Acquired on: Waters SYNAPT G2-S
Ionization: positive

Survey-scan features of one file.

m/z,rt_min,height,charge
687.1999,9.01,1.8e3,-
560.3098,9.01,1.6e3,-
185.0949,9.10,5.8e3,-
160.9011,9.16,4.5e3,-
256.8946,9.16,4.4e3,-
753.1320,9.16,4.1e3,-
805.2576,9.16,3.0e3,-
781.1527,9.16,2.0e3,-
241.0943,9.24,6.6e3,-
452.6978,9.24,3.8e3,-
222.8228,9.24,2.4e3,-
469.0720,9.24,2.3e3,-
372.7492,9.24,2.2e3,-
780.1528,9.24,2.0e3,-
782.1470,9.24,1.8e3,-
706.1305,9.24,1.5e3,-
396.7885,9.24,1.3e3,-
543.1224,9.24,1.2e3,-
566.7049,9.30,4.6e3,-
370.7526,9.30,4.3e3,-
796.5202,9.30,3.7e3,-
468.7286,9.30,3.3e3,-
550.6731,9.30,3.0e3,-
568.7039,9.30,2.7e3,-
731.1966,9.30,2.6e3,-
844.5204,9.30,2.4e3,-
744.1961,9.30,2.4e3,-
766.6587,9.30,2.3e3,-
279.1104,9.30,2.0e3,-
470.7265,9.30,1.8e3,-
552.6728,9.30,1.7e3,-
802.5935,9.30,1.7e3,-
454.6955,9.30,1.6e3,-
590.6075,9.30,1.6e3,-
839.2639,9.30,1.5e3,-
690.7188,9.30,1.1e3,-
846.5332,9.30,1.1e3,-
662.1268,9.30,9.6e2,-
762.6573,9.38,6.6e3,-
844.6031,9.38,5.9e3,1
746.6258,9.38,4.9e3,1
764.6546,9.38,4.6e3,-
414.7608,9.38,4.5e3,-
528.7677,9.38,4.1e3,-
664.6813,9.38,3.7e3,-
775.6482,9.38,3.0e3,-
796.6123,9.38,2.8e3,1
782.6220,9.38,2.4e3,-
356.8530,9.38,2.4e3,-
788.6904,9.38,2.4e3,-
848.5983,9.38,2.3e3,-
280.9004,9.38,2.3e3,-
666.6774,9.38,2.1e3,-
782.2377,9.38,2.0e3,-
650.6475,9.38,2.0e3,-
740.6843,9.38,1.9e3,-
795.6159,9.38,1.9e3,-
790.6872,9.38,1.4e3,-
176.8945,9.38,1.3e3,-
825.1404,9.38,1.3e3,-
824.5479,9.38,1.2e3,-
813.6186,9.38,1.2e3,-
530.7657,9.38,1.2e3,-
817.5841,9.38,9.0e2,-
768.7285,9.44,6.1e3,-
670.7531,9.44,6.0e3,-
488.8329,9.44,5.9e3,-
722.7231,9.44,5.6e3,-
192.9060,9.44,5.5e3,-
512.7370,9.44,5.1e3,-
630.8190,9.44,4.7e3,-
292.8807,9.44,4.7e3,-
825.6324,9.44,4.5e3,1
724.7197,9.44,3.8e3,-
572.7767,9.44,3.6e3,-
316.9191,9.44,3.5e3,-
308.8485,9.44,3.4e3,-
299.9098,9.44,3.4e3,-
504.8010,9.44,2.9e3,-
820.6975,9.44,2.9e3,-
777.6426,9.44,2.8e3,-
824.6339,9.44,2.8e3,-
376.8238,9.44,2.7e3,-
474.8000,9.44,2.6e3,-
648.6524,9.44,2.6e3,-
710.6866,9.44,2.5e3,-
584.8113,9.44,2.5e3,-
784.7017,9.44,2.3e3,-
755.6812,9.44,2.2e3,-
414.8949,9.44,2.2e3,-
644.7094,9.44,2.0e3,-
642.7125,9.44,2.0e3,-
552.8061,9.44,1.9e3,-
112.8960,9.44,1.7e3,-
544.7345,9.44,1.6e3,-
546.7332,9.44,1.2e3,-
626.7432,9.51,4.8e3,-
835.6841,9.51,4.3e3,-
316.7844,9.51,3.3e3,-
344.9979,9.51,1.6e3,-
698.6394,9.51,1.2e3,-
757.1950,9.51,7.2e2,-
782.2584,9.59,1.7e3,-
762.1983,9.59,1.2e3,-
702.4083,9.59,1.1e3,-
781.1453,9.65,3.8e3,-
705.1296,9.65,3.3e3,-
779.1466,9.65,3.1e3,1
407.2033,9.73,6.3e3,-
840.1566,9.73,5.8e3,1
268.0508,9.73,5.7e3,-
711.1795,9.73,5.6e3,-
453.1545,9.73,4.9e3,-
825.2705,9.73,4.5e3,1
679.1256,9.73,4.5e3,-
842.2804,9.73,4.4e3,-
307.0426,9.73,4.2e3,-
811.2668,9.73,4.1e3,-
203.1382,9.73,3.6e3,-
671.0522,9.73,3.6e3,1
803.2247,9.73,2.8e3,1
112.0526,9.73,2.8e3,-
774.2180,9.73,2.7e3,1
409.2803,9.73,2.7e3,-
267.1095,9.73,2.2e3,-
631.1136,9.73,1.8e3,1
837.2844,9.73,1.4e3,-
794.2612,9.73,1.3e3,-
409.1810,9.73,1.2e3,-
196.0727,9.73,1.2e3,-
632.2295,9.73,1.0e3,-
754.1332,9.73,1.0e3,-
538.1566,9.73,7.5e2,-
369.2484,9.79,6.2e3,-
351.0675,9.79,5.0e3,-
701.4063,9.79,3.5e3,-
833.2257,9.79,3.5e3,-
731.1892,9.79,3.2e3,-
555.1238,9.79,3.2e3,-
568.1637,9.79,2.9e3,-
279.1086,9.79,2.4e3,-
182.0575,9.79,2.2e3,-
238.0769,9.79,1.5e3,-
184.0908,9.79,1.4e3,-
599.1498,9.79,1.4e3,-
453.1199,9.88,6.7e3,-
491.0758,9.88,3.2e3,-
140.9949,9.94,4.7e3,-
171.0761,9.94,4.3e3,-
428.0349,9.94,3.5e3,-
121.0288,10.00,1.6e3,-
813.2084,10.00,9.7e2,-
144.1017,10.08,5.1e3,-
149.0238,10.08,3.3e3,-
184.0953,10.14,6.1e3,-
241.1538,10.14,5.7e3,-
316.1740,10.14,4.9e3,-
612.1799,10.14,3.3e3,-
781.1478,10.14,1.5e3,-
655.0779,10.14,1.5e3,-
536.1618,10.14,1.3e3,-
663.4494,10.14,1.3e3,-
361.3639,10.14,7.3e2,-
439.1914,10.14,7.1e2,-
237.0752,10.22,6.9e3,-
262.0910,10.22,6.2e3,-
279.0922,10.22,6.1e3,1
685.2002,10.22,6.1e3,-
641.1977,10.22,5.8e3,1
833.2357,10.22,5.5e3,1
170.0924,10.22,4.8e3,-
686.1987,10.22,4.6e3,-
813.1969,10.22,3.3e3,-
392.1126,10.22,3.1e3,-
283.1211,10.22,2.6e3,-
555.1229,10.22,2.5e3,-
575.2598,10.22,2.2e3,-
830.2258,10.22,2.2e3,-
230.2470,10.22,2.1e3,-
298.1507,10.22,1.8e3,-
208.1689,10.22,1.7e3,-
120.1022,10.22,1.3e3,-
688.1957,10.22,1.1e3,-
832.2342,10.28,6.3e3,-
485.0823,10.28,5.8e3,-
360.1998,10.28,5.8e3,-
493.1827,10.28,5.6e3,1
301.1423,10.28,5.3e3,1
473.1417,10.28,5.1e3,1
207.0647,10.28,5.1e3,-
381.2491,10.28,3.7e3,-
591.1476,10.28,3.7e3,-
638.1828,10.28,3.5e3,-
673.2237,10.28,3.3e3,-
399.1048,10.28,2.8e3,-
785.3114,10.28,2.7e3,-
767.2997,10.28,2.5e3,1
533.1043,10.28,2.2e3,-
633.0976,10.28,2.0e3,-
720.2596,10.28,2.0e3,1
